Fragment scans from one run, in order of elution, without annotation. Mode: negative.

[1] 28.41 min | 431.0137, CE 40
168.983 (rel. int. 6723) | 177.089 (rel. int. 1143) | 178.992 (rel. int. 9999) | 200.909 (rel. int. 1738) | 206.985 (rel. int. 2656) | 210.996 (rel. int. 3916) | 212.063 (rel. int. 854) | 238.987 (rel. int. 4602) | 256.983 (rel. int. 6811) | 291.271 (rel. int. 944) | 309.955 (rel. int. 1124) | 340.269 (rel. int. 4899) | 350.985 (rel. int. 2614) | 398.394 (rel. int. 1251)

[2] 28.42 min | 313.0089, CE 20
116.102 (rel. int. 825) | 148.005 (rel. int. 887) | 152.187 (rel. int. 958) | 167.119 (rel. int. 889) | 184.984 (rel. int. 9999) | 188.138 (rel. int. 983) | 190.146 (rel. int. 1368) | 211.065 (rel. int. 975) | 220.847 (rel. int. 1078) | 223.019 (rel. int. 5727) | 252.990 (rel. int. 6855) | 282.211 (rel. int. 1043) | 290.779 (rel. int. 1092) | 303.368 (rel. int. 887)

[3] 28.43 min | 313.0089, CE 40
112.982 (rel. int. 604) | 119.049 (rel. int. 520) | 126.011 (rel. int. 654) | 135.820 (rel. int. 2069) | 140.003 (rel. int. 604) | 140.997 (rel. int. 9999) | 141.021 (rel. int. 710) | 155.135 (rel. int. 928) | 257.053 (rel. int. 697) | 259.758 (rel. int. 654) | 269.874 (rel. int. 743) | 275.258 (rel. int. 898) | 303.756 (rel. int. 743) | 308.378 (rel. int. 1218)

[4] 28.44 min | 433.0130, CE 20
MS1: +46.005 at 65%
141.030 (rel. int. 6216) | 170.990 (rel. int. 2415) | 199.011 (rel. int. 8091) | 254.982 (rel. int. 9999) | 256.986 (rel. int. 2127) | 266.974 (rel. int. 5312) | 269.028 (rel. int. 1627) | 302.775 (rel. int. 1558) | 304.993 (rel. int. 1808) | 313.053 (rel. int. 2187) | 313.085 (rel. int. 877) | 314.230 (rel. int. 1360) | 383.277 (rel. int. 6480) | 385.079 (rel. int. 1047)

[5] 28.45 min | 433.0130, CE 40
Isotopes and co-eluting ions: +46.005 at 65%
103.000 (rel. int. 2605) | 104.100 (rel. int. 1629) | 107.862 (rel. int. 933) | 135.997 (rel. int. 6601) | 147.993 (rel. int. 9999) | 179.214 (rel. int. 1244) | 194.045 (rel. int. 1889) | 215.010 (rel. int. 4155) | 217.075 (rel. int. 8056) | 230.984 (rel. int. 5678) | 239.148 (rel. int. 948) | 268.979 (rel. int. 5478) | 364.060 (rel. int. 1316) | 376.308 (rel. int. 795)

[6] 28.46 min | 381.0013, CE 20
123.147 (rel. int. 739) | 123.947 (rel. int. 700) | 141.931 (rel. int. 1323) | 173.000 (rel. int. 2053) | 184.201 (rel. int. 881) | 189.136 (rel. int. 817) | 236.993 (rel. int. 9999) | 244.968 (rel. int. 705) | 248.995 (rel. int. 5366) | 250.011 (rel. int. 976) | 262.950 (rel. int. 2141) | 271.893 (rel. int. 673) | 328.042 (rel. int. 794) | 329.132 (rel. int. 1286)

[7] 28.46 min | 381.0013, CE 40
104.068 (rel. int. 1181) | 113.865 (rel. int. 925) | 134.167 (rel. int. 536) | 142.991 (rel. int. 8632) | 154.029 (rel. int. 1141) | 178.993 (rel. int. 9999) | 179.020 (rel. int. 981) | 190.992 (rel. int. 5000) | 214.231 (rel. int. 577) | 228.994 (rel. int. 2715) | 230.162 (rel. int. 2549) | 259.842 (rel. int. 1681) | 269.274 (rel. int. 537) | 366.178 (rel. int. 4614)

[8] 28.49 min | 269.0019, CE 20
108.993 (rel. int. 9999) | 122.979 (rel. int. 836) | 123.986 (rel. int. 520) | 129.994 (rel. int. 438) | 132.085 (rel. int. 596) | 135.127 (rel. int. 707) | 154.996 (rel. int. 9838) | 155.040 (rel. int. 502) | 165.201 (rel. int. 2436) | 188.997 (rel. int. 1023) | 218.964 (rel. int. 3718) | 237.179 (rel. int. 759) | 248.732 (rel. int. 558) | 248.995 (rel. int. 3496)

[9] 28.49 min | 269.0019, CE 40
107.850 (rel. int. 9999) | 152.850 (rel. int. 560) | 154.133 (rel. int. 579) | 173.137 (rel. int. 562) | 194.141 (rel. int. 685) | 200.765 (rel. int. 1439) | 219.267 (rel. int. 617) | 231.146 (rel. int. 686) | 233.738 (rel. int. 685) | 233.786 (rel. int. 619) | 236.794 (rel. int. 551) | 238.096 (rel. int. 1439) | 241.797 (rel. int. 655) | 261.797 (rel. int. 748)

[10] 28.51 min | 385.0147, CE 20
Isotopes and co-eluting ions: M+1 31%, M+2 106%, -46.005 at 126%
140.998 (rel. int. 3921) | 177.127 (rel. int. 7387) | 206.985 (rel. int. 3083) | 219.870 (rel. int. 1099) | 241.120 (rel. int. 4614) | 253.011 (rel. int. 5087) | 253.060 (rel. int. 900) | 260.010 (rel. int. 1672) | 260.978 (rel. int. 8471) | 281.000 (rel. int. 8700) | 281.027 (rel. int. 9999) | 281.061 (rel. int. 1207) | 329.164 (rel. int. 1149) | 353.158 (rel. int. 1254)

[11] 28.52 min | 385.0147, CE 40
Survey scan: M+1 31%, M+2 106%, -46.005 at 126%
126.073 (rel. int. 3235) | 183.183 (rel. int. 2617) | 195.994 (rel. int. 9999) | 207.802 (rel. int. 2614) | 210.927 (rel. int. 2004) | 227.958 (rel. int. 1648) | 228.989 (rel. int. 9706) | 247.172 (rel. int. 1742) | 250.836 (rel. int. 1617) | 300.854 (rel. int. 1990) | 346.959 (rel. int. 1656) | 365.269 (rel. int. 3112) | 369.159 (rel. int. 1621) | 370.296 (rel. int. 2514)

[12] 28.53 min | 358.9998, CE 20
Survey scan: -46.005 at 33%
141.054 (rel. int. 783) | 190.991 (rel. int. 3786) | 207.001 (rel. int. 2397) | 209.998 (rel. int. 5297) | 219.042 (rel. int. 5541) | 242.007 (rel. int. 1300) | 252.988 (rel. int. 2783) | 254.988 (rel. int. 4060) | 255.042 (rel. int. 7314) | 278.987 (rel. int. 7182) | 279.003 (rel. int. 9999) | 311.014 (rel. int. 1443) | 328.943 (rel. int. 723) | 333.880 (rel. int. 1031)

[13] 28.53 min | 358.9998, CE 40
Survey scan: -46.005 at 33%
107.047 (rel. int. 1676) | 109.941 (rel. int. 695) | 113.031 (rel. int. 8671) | 118.993 (rel. int. 8036) | 154.858 (rel. int. 894) | 177.867 (rel. int. 696) | 190.992 (rel. int. 9350) | 197.244 (rel. int. 1501) | 202.983 (rel. int. 9999) | 249.857 (rel. int. 810) | 262.860 (rel. int. 866) | 265.788 (rel. int. 931) | 285.138 (rel. int. 635) | 301.940 (rel. int. 870)

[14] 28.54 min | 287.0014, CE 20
119.087 (rel. int. 701) | 143.839 (rel. int. 745) | 150.174 (rel. int. 702) | 184.163 (rel. int. 922) | 192.986 (rel. int. 7592) | 201.135 (rel. int. 3127) | 203.872 (rel. int. 750) | 207.007 (rel. int. 5878) | 207.872 (rel. int. 1031) | 210.265 (rel. int. 745) | 226.995 (rel. int. 9999) | 247.232 (rel. int. 891) | 266.298 (rel. int. 789) | 266.981 (rel. int. 4238)

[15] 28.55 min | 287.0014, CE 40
116.995 (rel. int. 9999) | 122.989 (rel. int. 2500) | 193.111 (rel. int. 1069) | 198.183 (rel. int. 713) | 198.967 (rel. int. 1496) | 207.095 (rel. int. 643) | 210.926 (rel. int. 926) | 213.986 (rel. int. 998) | 219.818 (rel. int. 784) | 234.786 (rel. int. 1146) | 240.015 (rel. int. 1001) | 282.889 (rel. int. 784) | 284.962 (rel. int. 1648) | 285.086 (rel. int. 1088)

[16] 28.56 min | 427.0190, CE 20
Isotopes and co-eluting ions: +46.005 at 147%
108.980 (rel. int. 845) | 125.063 (rel. int. 5165) | 142.993 (rel. int. 5180) | 183.007 (rel. int. 6059) | 246.998 (rel. int. 8988) | 282.994 (rel. int. 9999) | 283.023 (rel. int. 1557) | 297.960 (rel. int. 1599) | 343.999 (rel. int. 4045) | 347.039 (rel. int. 4834) | 347.386 (rel. int. 799) | 374.221 (rel. int. 914) | 386.937 (rel. int. 1262) | 418.104 (rel. int. 925)

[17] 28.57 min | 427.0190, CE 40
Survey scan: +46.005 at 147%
111.066 (rel. int. 690) | 132.081 (rel. int. 655) | 149.001 (rel. int. 4748) | 165.161 (rel. int. 649) | 174.926 (rel. int. 701) | 184.999 (rel. int. 7900) | 197.001 (rel. int. 3134) | 203.008 (rel. int. 3159) | 215.006 (rel. int. 9999) | 234.993 (rel. int. 4980) | 301.156 (rel. int. 649) | 325.948 (rel. int. 695) | 329.158 (rel. int. 651) | 335.330 (rel. int. 689)

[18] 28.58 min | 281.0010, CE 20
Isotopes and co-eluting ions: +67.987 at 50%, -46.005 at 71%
108.987 (rel. int. 9369) | 112.072 (rel. int. 740) | 151.109 (rel. int. 3891) | 177.887 (rel. int. 2215) | 182.986 (rel. int. 8349) | 192.859 (rel. int. 890) | 197.002 (rel. int. 9999) | 197.830 (rel. int. 2658) | 208.248 (rel. int. 4213) | 211.241 (rel. int. 657) | 221.002 (rel. int. 6664) | 232.979 (rel. int. 6972) | 240.988 (rel. int. 6752) | 264.938 (rel. int. 674)

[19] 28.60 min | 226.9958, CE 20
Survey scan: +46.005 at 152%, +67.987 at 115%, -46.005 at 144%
117.096 (rel. int. 772) | 126.997 (rel. int. 5610) | 132.121 (rel. int. 858) | 139.051 (rel. int. 782) | 140.105 (rel. int. 931) | 142.880 (rel. int. 772) | 154.164 (rel. int. 778) | 158.208 (rel. int. 772) | 178.815 (rel. int. 782) | 210.901 (rel. int. 9999) | 210.932 (rel. int. 1022) | 211.208 (rel. int. 778) | 217.192 (rel. int. 773) | 220.752 (rel. int. 1008)

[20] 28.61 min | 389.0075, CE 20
131.921 (rel. int. 1965) | 146.983 (rel. int. 6830) | 154.995 (rel. int. 4231) | 169.091 (rel. int. 4973) | 194.941 (rel. int. 1233) | 216.986 (rel. int. 9491) | 228.990 (rel. int. 4343) | 235.867 (rel. int. 1293) | 243.002 (rel. int. 2844) | 244.997 (rel. int. 5532) | 249.012 (rel. int. 1095) | 264.994 (rel. int. 2444) | 268.982 (rel. int. 9999) | 284.992 (rel. int. 3698)

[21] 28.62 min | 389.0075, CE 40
128.076 (rel. int. 985) | 129.904 (rel. int. 1005) | 152.076 (rel. int. 1237) | 154.995 (rel. int. 1195) | 176.996 (rel. int. 3842) | 178.991 (rel. int. 3217) | 200.998 (rel. int. 2751) | 239.154 (rel. int. 2401) | 253.006 (rel. int. 9999) | 253.038 (rel. int. 1788) | 257.054 (rel. int. 991) | 262.849 (rel. int. 1048) | 268.788 (rel. int. 5468) | 365.827 (rel. int. 1066)

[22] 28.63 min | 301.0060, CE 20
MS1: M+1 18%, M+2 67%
105.914 (rel. int. 763) | 122.858 (rel. int. 1025) | 124.013 (rel. int. 455) | 128.099 (rel. int. 536) | 158.024 (rel. int. 569) | 173.003 (rel. int. 9999) | 214.159 (rel. int. 1023) | 214.893 (rel. int. 3112) | 216.990 (rel. int. 6010) | 223.114 (rel. int. 493) | 233.000 (rel. int. 1147) | 253.210 (rel. int. 569) | 260.975 (rel. int. 1709) | 275.707 (rel. int. 497)

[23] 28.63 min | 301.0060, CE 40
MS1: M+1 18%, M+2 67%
103.017 (rel. int. 3493) | 109.926 (rel. int. 7148) | 123.920 (rel. int. 815) | 128.992 (rel. int. 4594) | 139.092 (rel. int. 849) | 143.910 (rel. int. 656) | 156.986 (rel. int. 2563) | 166.993 (rel. int. 9999) | 197.886 (rel. int. 1737) | 213.097 (rel. int. 772) | 215.918 (rel. int. 735) | 234.840 (rel. int. 735) | 255.095 (rel. int. 5483) | 265.057 (rel. int. 656)

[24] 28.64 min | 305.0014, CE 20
104.997 (rel. int. 9999) | 105.022 (rel. int. 869) | 105.039 (rel. int. 559) | 110.061 (rel. int. 1251) | 193.822 (rel. int. 721) | 208.158 (rel. int. 561) | 214.993 (rel. int. 6298) | 216.990 (rel. int. 8402) | 237.217 (rel. int. 506) | 239.842 (rel. int. 920) | 250.716 (rel. int. 462) | 257.794 (rel. int. 439) | 275.788 (rel. int. 599) | 298.086 (rel. int. 559)

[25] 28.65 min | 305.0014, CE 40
100.922 (rel. int. 538) | 108.129 (rel. int. 807) | 129.853 (rel. int. 3281) | 133.081 (rel. int. 969) | 148.867 (rel. int. 2350) | 152.995 (rel. int. 9999) | 172.912 (rel. int. 568) | 210.809 (rel. int. 1662) | 244.803 (rel. int. 1691) | 246.107 (rel. int. 1221) | 247.782 (rel. int. 1559) | 255.718 (rel. int. 489) | 269.034 (rel. int. 1466) | 303.132 (rel. int. 640)

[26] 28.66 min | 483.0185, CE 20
216.977 (rel. int. 4528) | 286.974 (rel. int. 8681) | 290.982 (rel. int. 9862) | 294.977 (rel. int. 4751) | 299.691 (rel. int. 2776) | 300.987 (rel. int. 3506) | 305.759 (rel. int. 9071) | 316.978 (rel. int. 2754) | 318.982 (rel. int. 5566) | 320.999 (rel. int. 9999) | 338.991 (rel. int. 8407) | 382.974 (rel. int. 4838) | 399.019 (rel. int. 3632) | 400.986 (rel. int. 3344)

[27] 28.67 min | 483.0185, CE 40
165.072 (rel. int. 1490) | 194.209 (rel. int. 2225) | 247.008 (rel. int. 774) | 252.989 (rel. int. 5580) | 268.327 (rel. int. 852) | 290.986 (rel. int. 4614) | 299.000 (rel. int. 9999) | 302.829 (rel. int. 740) | 305.097 (rel. int. 1351) | 323.017 (rel. int. 2751) | 323.036 (rel. int. 1193) | 344.902 (rel. int. 1431) | 478.057 (rel. int. 912) | 479.990 (rel. int. 1014)

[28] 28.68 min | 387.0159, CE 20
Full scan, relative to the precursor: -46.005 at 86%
149.825 (rel. int. 4174) | 153.091 (rel. int. 5454) | 163.162 (rel. int. 6235) | 202.995 (rel. int. 4641) | 216.990 (rel. int. 4899) | 222.995 (rel. int. 3745) | 223.010 (rel. int. 2597) | 230.998 (rel. int. 2678) | 278.987 (rel. int. 5122) | 282.982 (rel. int. 1850) | 302.976 (rel. int. 9999) | 327.003 (rel. int. 2512) | 346.985 (rel. int. 3672) | 380.061 (rel. int. 6323)

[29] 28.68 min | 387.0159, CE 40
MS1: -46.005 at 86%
103.948 (rel. int. 934) | 116.992 (rel. int. 7133) | 144.850 (rel. int. 862) | 167.007 (rel. int. 806) | 187.002 (rel. int. 7450) | 218.991 (rel. int. 9999) | 219.025 (rel. int. 1426) | 220.148 (rel. int. 848) | 222.995 (rel. int. 2912) | 282.996 (rel. int. 5859) | 283.035 (rel. int. 994) | 335.330 (rel. int. 1061) | 348.061 (rel. int. 1060) | 376.962 (rel. int. 1062)

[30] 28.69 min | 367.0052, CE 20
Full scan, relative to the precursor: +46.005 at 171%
129.916 (rel. int. 5283) | 148.174 (rel. int. 1255) | 210.154 (rel. int. 1356) | 240.983 (rel. int. 9999) | 241.012 (rel. int. 1101) | 258.983 (rel. int. 3379) | 260.026 (rel. int. 2097) | 273.025 (rel. int. 4953) | 277.233 (rel. int. 1045) | 279.023 (rel. int. 3974) | 296.360 (rel. int. 991) | 318.888 (rel. int. 939) | 354.413 (rel. int. 1877) | 365.043 (rel. int. 991)

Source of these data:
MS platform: Agilent 6560 Ion Mobility
Run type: pooled QC
Method: negative mode, DDA, reversed phase lipidomics
Run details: chromatography: Reversed phase; Thermo Hypersil GOLD aQ (100 x 2.1mm,1.9um); material: Kidney
Title: Hypertonic stress promotes intracellular lipid accumulation via glutamine anaplerosis
Repository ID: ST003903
